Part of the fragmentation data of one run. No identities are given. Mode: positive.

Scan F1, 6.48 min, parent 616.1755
strong (>30%): 616.1744 557.1616
medium (5-30%): 558.1649 614.1795
weak (<5%): 559.1672 555.1687 498.1488 556.1707 543.1486 560.1716 601.1517

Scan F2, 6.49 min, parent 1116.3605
strong (>30%): 616.1760 617.1768
medium (5-30%): 618.1743 614.1862
weak (<5%): 615.1747 546.2618 616.2719 634.1834 523.1730 753.7906 367.1476 1026.5250 526.7338 616.5898 302.1746 677.3157 1111.8834 833.8183

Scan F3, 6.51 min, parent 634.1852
strong (>30%): 616.1749 617.1721
medium (5-30%): 618.1845 557.1670 614.1769 110.0651 285.1610 264.2702
weak (<5%): 184.8873 433.1283 406.1081 622.4055 352.1291 261.1704 453.7172 441.1562 451.2558 133.0992

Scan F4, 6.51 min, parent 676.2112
strong (>30%): 616.1766 617.1795
medium (5-30%): 184.0714 618.1794 656.1684 634.1841 657.1994
weak (<5%): 522.1309 614.1945 521.1356 558.1646 269.0350 492.0998 243.2101 295.1155 398.9319 170.0914 557.1659

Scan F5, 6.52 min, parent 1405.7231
strong (>30%): 616.1769
medium (5-30%): 617.1793 523.1713 1403.7770 801.2003 615.1882 618.1660 802.1863 125.0898 625.4969 812.5527 922.4626 785.1479 790.5583
weak (<5%): 504.3037 627.8715 1087.1331 1024.3512

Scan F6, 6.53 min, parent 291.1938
strong (>30%): 249.1828 233.1508
medium (5-30%): 234.1530 217.1579 203.1113 250.1861 219.0780 121.0621 218.1331 173.0993 144.0883 181.0992 285.0590 161.0994
weak (<5%): 217.1181 235.7742 195.1120 191.1042

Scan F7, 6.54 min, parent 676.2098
strong (>30%): 616.1755 184.0711 617.1778
medium (5-30%): 618.1881 656.1763 557.1571 425.3065 614.1816 411.3088 107.0828 185.0751 521.1376 279.1274 311.1603 84.0762 231.2055 467.2053 196.9816

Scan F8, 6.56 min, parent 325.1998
strong (>30%): 209.1152 153.0509
medium (5-30%): 210.1189 111.0403 191.1044 181.1201 181.0495 163.0378 163.1074 125.0577 211.1193 135.0394
weak (<5%): 109.0247 83.0424 219.0954 175.0750 251.1263 149.0887

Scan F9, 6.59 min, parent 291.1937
strong (>30%): 249.1824 233.1514
medium (5-30%): 234.1591 203.1099 250.1861 219.1344 191.1034 189.0667 218.1257 175.0729 217.1553 251.1867
weak (<5%): 217.1218 241.1118 105.0626 129.0614 119.0830 158.9178

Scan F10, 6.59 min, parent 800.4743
strong (>30%): 282.2776 184.0697
medium (5-30%): 283.2827 341.3007 339.2838 605.5441 157.0824 194.9970 427.2003 590.2377 159.0735 265.2446 223.1333 616.2192 159.1079 177.1110 581.3159 163.0768

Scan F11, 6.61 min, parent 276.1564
strong (>30%): 276.1578
medium (5-30%): 202.1170 260.1225 220.0940 221.1106 203.1317 165.0526 180.0871 103.0507 186.8186 218.0919 160.0701 136.0739 262.1313 123.0841
weak (<5%): 165.0861 158.9008 233.1033

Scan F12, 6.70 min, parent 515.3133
strong (>30%): 459.2483 104.1024
medium (5-30%): 478.3389 313.2775
weak (<5%): 485.7707 146.9769 479.3293 515.3152 460.2444 213.1456 184.0709 452.2041 478.2652 401.0036 194.9466 219.1305 239.2405 419.2600

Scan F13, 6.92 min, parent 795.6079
strong (>30%): 184.0712
medium (5-30%): 607.5629 606.5465 185.0728 605.5567 795.6038 608.5583
weak (<5%): 341.2986 337.2654 609.5568 132.0806 737.5380 339.2984 320.0620 101.0676 105.0666 513.3605 148.0738

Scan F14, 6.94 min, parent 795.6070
strong (>30%): 184.0699
medium (5-30%): 607.5537 606.5567 795.6115 185.0730 605.5620
weak (<5%): 353.2822 698.3686 737.5458 187.1437 205.1986 201.0974 231.1173 184.0437 263.2712 362.2645 95.0799 164.0385

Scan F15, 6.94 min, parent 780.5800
strong (>30%): 184.0704
medium (5-30%): 389.3033 693.9861 338.2708 337.2755 185.0734 390.3023 83.0818 599.4801 361.2710 363.2955 383.0795 118.9918 695.7906 123.1131 234.9883 776.6309 86.0892

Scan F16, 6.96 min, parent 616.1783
strong (>30%): 616.1722 557.1635
medium (5-30%): 264.2764 614.1877 313.2060 520.5106 339.2066 156.9875 265.2635 282.2774 605.2999 145.1318 498.1524 165.0523 149.1439 341.3071 204.0814 340.3657

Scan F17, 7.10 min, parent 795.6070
strong (>30%): 184.0707
medium (5-30%): 606.5504 607.5558 185.0727
weak (<5%): 795.6117 340.2881 608.5618 605.5482 97.0987 339.2870 342.3098 195.0026 248.2470 603.5294 110.0987 95.0777 327.0869 124.1138

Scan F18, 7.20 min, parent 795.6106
strong (>30%): 184.0704
medium (5-30%): 606.5529 607.5504 185.0754
weak (<5%): 605.5434 341.3000 342.3062 795.6193 267.2611 146.9781 608.5528 339.2955 686.0985 96.0844 93.0680 655.5684 265.2484 772.3527

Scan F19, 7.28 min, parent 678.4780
strong (>30%): 184.0701 291.2311
medium (5-30%): 247.1982 133.0824 678.4820 89.0553 165.0858 121.0623 661.4385 292.2337 104.1006 87.0420 206.1606 177.1217 607.3908 123.1150 421.2377 146.9781

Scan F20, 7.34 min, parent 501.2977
strong (>30%): 461.2613
medium (5-30%): 462.2620 443.2532 341.3069
weak (<5%): 499.2439 477.2195 241.9726 495.2408 436.2586 378.9783 429.2090 478.2368 155.1145 390.3123 459.2166 333.1630 269.2194 470.7671

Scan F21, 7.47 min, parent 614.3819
strong (>30%): 264.2681 138.0507 168.0630 204.0822 520.5092
medium (5-30%): 502.4991 186.0689 504.4988 366.1426 139.0563 265.2718 521.5139 282.2778 187.0797 263.1254 169.0703 490.5027 126.0500

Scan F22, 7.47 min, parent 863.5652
strong (>30%): 603.5322 605.5486 184.0694
medium (5-30%): 604.5371 111.1130 606.5546 185.0721 796.6080 679.5701 133.0964 582.1845 101.0620 602.5300 520.5096 184.1097 607.5488 146.9935 604.6548

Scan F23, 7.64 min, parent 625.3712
strong (>30%): 622.0292 264.2635
medium (5-30%): 623.0392 617.3713 616.3604 552.3282 329.1586 223.1274 198.1321 616.8579 477.9884 616.3965 138.0485 97.0194 209.0842 493.7214 605.5561 259.9826

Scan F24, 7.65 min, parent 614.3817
strong (>30%): 138.0519 264.2689 520.5053 204.0855 168.0618
medium (5-30%): 186.0741 366.1371 521.5097 502.4986 265.2755 133.0876 282.2788 126.0522 367.1406 221.1370 503.4963 144.0621 252.2694

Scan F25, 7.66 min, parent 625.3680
strong (>30%): 622.0364 264.2666
medium (5-30%): 265.2639 623.0338 443.2484 184.0729 377.1879 623.3174 357.2172 341.2580 520.5023 622.2723 308.1788 121.0959 295.1224 203.0567 266.2776 550.1962

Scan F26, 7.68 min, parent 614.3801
strong (>30%): 264.2674 138.0525 520.5107 168.0626 204.0834
medium (5-30%): 265.2695 186.0721 521.5092 126.0506 282.2775 502.4878 502.5164 252.2631 366.1436 144.0601 504.5147 283.2755 139.0516

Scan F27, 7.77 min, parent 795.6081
strong (>30%): 184.0705
medium (5-30%): 607.5530 606.5516 185.0721 795.6086
weak (<5%): 605.5498 265.2523 122.0998 608.5480 184.1129 247.2348 124.9959 738.5486 186.0729 656.5726 341.3069 604.5413 653.5449

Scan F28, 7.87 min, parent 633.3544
strong (>30%): 633.3529
medium (5-30%): 366.1418 168.0602 493.3882 204.0822 552.8260 279.0376 521.5109 158.9910 535.5039 233.1418 449.5116 320.2195 338.1144 184.0758 257.0959 179.1740 552.3234

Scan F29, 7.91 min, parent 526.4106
strong (>30%): 312.2880 341.3053 255.2304
medium (5-30%): 526.4028 313.2909 155.0080 184.0693 342.3026 338.3082 354.2986 256.2318 173.0159 98.9770 222.1096 181.0807 123.1311 267.2763 339.3051

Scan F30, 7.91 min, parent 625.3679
strong (>30%): 622.0293 264.2652
medium (5-30%): 366.1369 616.3589 623.0265 168.0629 520.5161 265.2649 204.0826 616.8658 282.2725 617.3743 497.2486 484.3122 287.1921 138.0512 223.0958 241.0035

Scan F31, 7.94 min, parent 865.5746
strong (>30%): 605.5519 603.5305 604.5340 184.0704
medium (5-30%): 342.3096 204.0828 602.5293 283.0071 606.5753 606.5490 427.2903 264.2656 247.2399 607.5612 195.0961 515.2620 337.2694 280.0581

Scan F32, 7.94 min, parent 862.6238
strong (>30%): 603.5333 605.5537 184.0699
medium (5-30%): 604.5391 204.0833 606.5547 185.0703 283.0169 858.5822 504.3408 135.1207 206.0961 520.5038 265.2530 436.2793 602.5179 263.2318 366.1406

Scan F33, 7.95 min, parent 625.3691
strong (>30%): 622.0305 264.2655 623.0347
medium (5-30%): 138.0494 616.3593 520.5065 625.3633 341.3047 617.3686 505.3358 366.1371 107.0806 237.1164 616.9509 204.0819 482.2348 209.0723 277.0648

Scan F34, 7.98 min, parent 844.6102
strong (>30%): 184.0706
medium (5-30%): 655.5671 842.5853 786.5497 662.5968 656.5654 795.4171 657.5813 530.7096 181.1254 146.9839 219.0968 507.3726 659.5902 91.0463 531.3447 168.0003 253.0953

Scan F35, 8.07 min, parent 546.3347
strong (>30%): 375.1723 319.1073 431.2343
medium (5-30%): 376.1706 487.2991 320.1157 362.2164 393.1804 394.1723
weak (<5%): 263.0503 376.3818 488.3080 377.1883 339.2823 461.2314 137.0951 211.0993 96.0440

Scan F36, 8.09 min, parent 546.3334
strong (>30%): 375.1714 431.2334
medium (5-30%): 319.1066 376.1759 263.0463 432.2358 377.1755
weak (<5%): 487.2926 393.1793 375.2639 187.0086 221.2103 319.0650 127.0332 484.2325 184.0726 323.2250 218.2015

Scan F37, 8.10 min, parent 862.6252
strong (>30%): 603.5361 605.5457 204.0845 184.0726 604.5361
medium (5-30%): 186.0719 601.5195 366.1410 502.5022 520.5071 282.2737 265.2701 487.3026 185.0770 858.5456 490.5078 488.3079 699.2767

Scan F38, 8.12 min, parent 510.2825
strong (>30%): 510.2829 453.2132
medium (5-30%): 454.2180
weak (<5%): 397.1586 193.0808 472.2391 376.1736 338.3441 490.3549 177.1672 311.1815 378.1762 370.3316 339.2235 455.2260 152.0362 334.8583 184.0652

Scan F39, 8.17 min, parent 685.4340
strong (>30%): 184.0698
medium (5-30%): 685.4300 138.0535 252.2648 509.2821 178.1181 155.0112 133.0843 89.0519 283.2803 98.9801 361.2904 571.8505 520.5313 372.2266 521.5093 264.2599 369.1946

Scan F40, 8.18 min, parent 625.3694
strong (>30%): 622.0257 264.2694
medium (5-30%): 623.0349 530.5330 341.3056 327.1435 623.3491 625.3715 266.2750 205.0810 605.4040 252.2682 291.9363 622.4697 139.1195 609.4124 373.2939 565.3843

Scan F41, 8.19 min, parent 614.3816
strong (>30%): 138.0517 264.2657 168.0618 520.5066 204.0831
medium (5-30%): 502.4936 366.1372 186.0755 265.2732 521.5107 490.5020 282.2759 252.2647 144.0603 169.0693 140.0684 139.0550 367.1468

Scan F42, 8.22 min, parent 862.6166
strong (>30%): 603.5388 204.0845 604.5422 605.5476 520.5101
medium (5-30%): 184.0687 844.6071 601.5093 366.1433 845.6233 264.2633 350.1409 341.3109 602.4790 602.5304 606.5527 858.7306 126.0497

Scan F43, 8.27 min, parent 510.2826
strong (>30%): 510.2873 453.2179
medium (5-30%): 305.1020 351.7469 454.2231 150.0625 124.9910 111.0406 324.1404 177.0919 448.1312 305.1627 123.0406 136.9268 194.9987 439.2557 188.9211 208.0655

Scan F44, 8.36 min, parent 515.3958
strong (>30%): 350.2558
medium (5-30%): 350.7604 331.2126 387.2383 405.2551 223.0475 231.1373 351.2602 359.2638 239.2357 181.0841 423.2687
weak (<5%): 502.3857 473.3009 461.2862 137.0950 269.0873 388.2492

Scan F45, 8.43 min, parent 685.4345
strong (>30%): 685.4349 184.0705
medium (5-30%): 353.2645 553.3359 193.1249
weak (<5%): 609.4044 366.1313 351.3067 355.2743 439.1906 140.0711 382.2152 479.3424 535.4886 293.1507 401.4691 665.4547 420.0599

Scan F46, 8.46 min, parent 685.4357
strong (>30%): 685.4394 184.0700
medium (5-30%): 184.0981 481.2425 608.4058 237.1074 498.2727 143.0633 263.2328 509.2871 207.1041 499.3080 376.3091 462.3242 353.2759 683.4282 252.1687 682.4231

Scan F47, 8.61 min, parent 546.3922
strong (>30%): 374.3749 392.3871
medium (5-30%): 546.3943 375.3841 376.3987 175.1442 163.1059 155.0051 473.3711 375.1700 394.3904 374.4495 276.2723 331.3368 346.3514 149.1293 393.3942
weak (<5%): 139.1314

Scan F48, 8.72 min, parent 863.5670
strong (>30%): 603.5334 184.0726 604.5359
medium (5-30%): 605.5443 606.5468 367.1438 861.5967 185.0741 582.2033 283.0125 169.1193 205.0880 149.1315 645.5441 803.5477 184.1009 808.6617 390.3074

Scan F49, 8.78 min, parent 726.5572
strong (>30%): 666.4860 542.4924 543.4925 667.4861 339.2870 361.2732
medium (5-30%): 184.0692 337.2717 146.9790 726.5634 185.0756 147.1097 265.2452 362.2739 86.0898 390.2798 544.4951 668.4892

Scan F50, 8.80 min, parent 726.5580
strong (>30%): 542.4893 666.4811 667.4842 543.4937 339.2896
medium (5-30%): 337.2733 361.2701 184.0714 726.5596 146.9781 544.5005 668.4827 340.2880 86.0926 362.2735 279.2682 392.2902 589.5615

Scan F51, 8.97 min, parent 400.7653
strong (>30%): 184.0706 256.0051
medium (5-30%): 264.2670 293.1592 274.0150 281.1393 237.0522 77.0292 237.9909 311.2964 153.0004 187.9871 198.9356 273.9796 370.2609 121.1001 239.2273 152.1364

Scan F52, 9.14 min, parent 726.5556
strong (>30%): 542.4901 666.4798 361.2744 543.4908 667.4833 339.2878
medium (5-30%): 337.2730 364.2574 279.2685 362.2749 184.0719 726.5596 146.9793 544.5004 266.2831 685.4297 203.1772 185.0701

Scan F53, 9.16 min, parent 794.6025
strong (>30%): 184.0703
medium (5-30%): 733.5130 792.5885 794.6027 734.5185 146.9781 735.5237 185.0730 605.5502
weak (<5%): 606.5519 737.5427 587.5435 609.5191 588.5433 736.5383 611.5270 610.5261 607.5546

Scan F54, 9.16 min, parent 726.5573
strong (>30%): 542.4908 666.4825 361.2706 667.4840 543.4940
medium (5-30%): 146.9789 726.5560 337.2741 339.2881 184.0709 362.2746 364.2585 668.4947 279.2654 544.4935 390.2718 392.2892 86.0925

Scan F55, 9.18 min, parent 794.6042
strong (>30%): 184.0704
medium (5-30%): 733.5168 792.5858 794.6016 734.5179 146.9782 735.5257 185.0750 606.5522 605.5486
weak (<5%): 587.5352 610.5231 609.5233 737.5458 607.5532 738.5490 588.5390 591.5634

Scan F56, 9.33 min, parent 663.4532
strong (>30%): 184.0701 495.2662
medium (5-30%): 551.3242 496.2675 607.3947 439.2062 185.0745 311.2962 398.1746 99.0072 233.2265 369.3542 264.2719 440.2098 643.4673 498.7310
weak (<5%): 600.4422

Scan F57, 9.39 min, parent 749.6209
strong (>30%): 184.0703
medium (5-30%): 605.5498 185.0739 361.2732 606.5522 746.5984
weak (<5%): 387.2904 747.6065 186.0767 362.2746 745.5953 124.9961 607.5545

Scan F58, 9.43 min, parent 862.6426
strong (>30%): 184.0716
medium (5-30%): 472.2438 733.5261 527.3074 792.5774 859.6044 185.0768 799.5203 860.5923 800.5358 387.2979 471.2299 673.6691 186.0776 676.5314 121.0908 238.9339 164.9917

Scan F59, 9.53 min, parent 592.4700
strong (>30%): 104.1015 184.0712 592.4752
medium (5-30%): 124.9991 240.0969 97.0934 87.0976 185.0846 137.0936
weak (<5%): 265.1665 525.4810 89.0566 181.1160 123.0772 133.0817 105.1147 423.3142 501.4200

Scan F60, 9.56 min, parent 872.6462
strong (>30%): 184.0710
medium (5-30%): 872.6531 813.5797 186.0784 810.5400 685.5629 184.1325 143.9891 686.5761 615.3070
weak (<5%): 813.6520 525.3894 586.3976 671.6439 817.6253 851.4747 185.0720 812.5682

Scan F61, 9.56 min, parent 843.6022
strong (>30%): 184.0694
medium (5-30%): 125.0010 783.5190 656.5681 185.0938 658.5833
weak (<5%): 655.5496 787.5699 397.1797 657.5663 840.6589 86.0971 637.5596 843.6082 368.3187 367.3056 660.4960 109.0933

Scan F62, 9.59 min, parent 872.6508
strong (>30%): 184.0703
medium (5-30%): 872.6535 817.6111 146.9770 813.5722 811.5636 869.6307
weak (<5%): 870.6602 814.5829 185.0766 815.6270 811.6154 810.5681 385.3383 578.2473 815.5905 689.5809 404.3348

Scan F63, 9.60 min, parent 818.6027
strong (>30%): 184.0706
medium (5-30%): 818.6024 759.5312 816.5894 757.5124 146.9788 760.5358 761.5432 185.0709 613.5522 762.5453 758.5267
weak (<5%): 635.5375 611.5317 86.0882 629.5527 614.5575 633.5264

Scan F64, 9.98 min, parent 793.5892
strong (>30%): 184.0701
medium (5-30%): 733.5108 735.5190 605.5505 185.0751
weak (<5%): 606.5545 793.5922 146.9780 589.5483 587.5402 734.5222 609.5131 736.5226 607.5589 737.5215 186.0806 655.5749 790.5590

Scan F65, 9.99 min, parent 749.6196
strong (>30%): 184.0702
medium (5-30%): 605.5486 361.2722 606.5562 185.0760
weak (<5%): 387.2890 607.5535 390.2735 362.2740 746.5997 392.2920 747.6118 135.1124 186.0756 341.3047 203.1776 265.2507 157.0968

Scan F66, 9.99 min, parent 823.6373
strong (>30%): 184.0695
medium (5-30%): 820.6348 821.6230
weak (<5%): 636.2381 472.2384 149.0607 185.0743 162.9516 186.0701 761.5446 763.5513 764.5590 766.5141 471.2352 758.5512 820.5357 487.2006 146.9809

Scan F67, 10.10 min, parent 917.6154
strong (>30%): 527.2994 471.2329 528.2993 415.1672 637.3005 581.2428 638.3010 731.4114
medium (5-30%): 472.2400 693.3669 620.2852 259.1731 583.3576 583.2357 416.1684 749.4135 675.3398 563.2227

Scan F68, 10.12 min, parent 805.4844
strong (>30%): 184.0690
medium (5-30%): 146.9768 415.1694 749.5032 185.0717 625.5145 527.2989 745.4721 603.5443 750.5059 337.2706 621.4773 749.5507
weak (<5%): 203.1847 471.2438 620.2972 264.2607 415.1253

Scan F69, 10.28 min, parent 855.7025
strong (>30%): 184.0712
medium (5-30%): 855.7096 185.0816 137.1316 184.1147 390.3765 797.5023
weak (<5%): 381.0046 755.5592

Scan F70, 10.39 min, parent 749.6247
strong (>30%): 184.0703
medium (5-30%): 361.2751 605.5482 606.5524
weak (<5%): 185.0723 362.2805 203.1757 387.2842 81.0631 747.6089 607.5573 121.0924 392.2853 307.2981 746.6092 119.0816 608.5595 265.2436

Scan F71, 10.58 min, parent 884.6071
strong (>30%): 884.6030
medium (5-30%): 679.5590 184.0695 882.6282

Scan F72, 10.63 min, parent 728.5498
strong (>30%): 184.0697 337.2694
medium (5-30%): 339.2853 361.2653 121.0944
weak (<5%): 306.2761 294.3123 589.5500 146.9764 542.5032 362.2709 588.5312 184.1114 234.1770 392.2950 245.2245 308.3711 119.0804

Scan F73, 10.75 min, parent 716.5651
strong (>30%): 184.0706 518.4886 264.2639
medium (5-30%): 252.2688 518.5392 339.2875 536.4851 519.4915 536.5175 266.2764 197.2215 698.5555 272.2541 577.5336 104.0978 274.1945 577.3968 520.5127

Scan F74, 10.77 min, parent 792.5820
strong (>30%): 184.0716
medium (5-30%): 735.5238 733.5220 790.6198 788.5931 730.4710 185.0726 186.0735 606.5460 789.6359 653.5760
weak (<5%): 457.2314 146.9811 255.2248 736.5221 157.0977 649.5433 734.5029

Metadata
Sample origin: Homo sapiens
Mass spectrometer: maXis
Method: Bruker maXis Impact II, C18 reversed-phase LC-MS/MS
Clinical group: cystic fibrosis
Material: sputum
Extract: ethyl acetate and methanol
Data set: Longitudinal CF Sputum Samples
MassIVE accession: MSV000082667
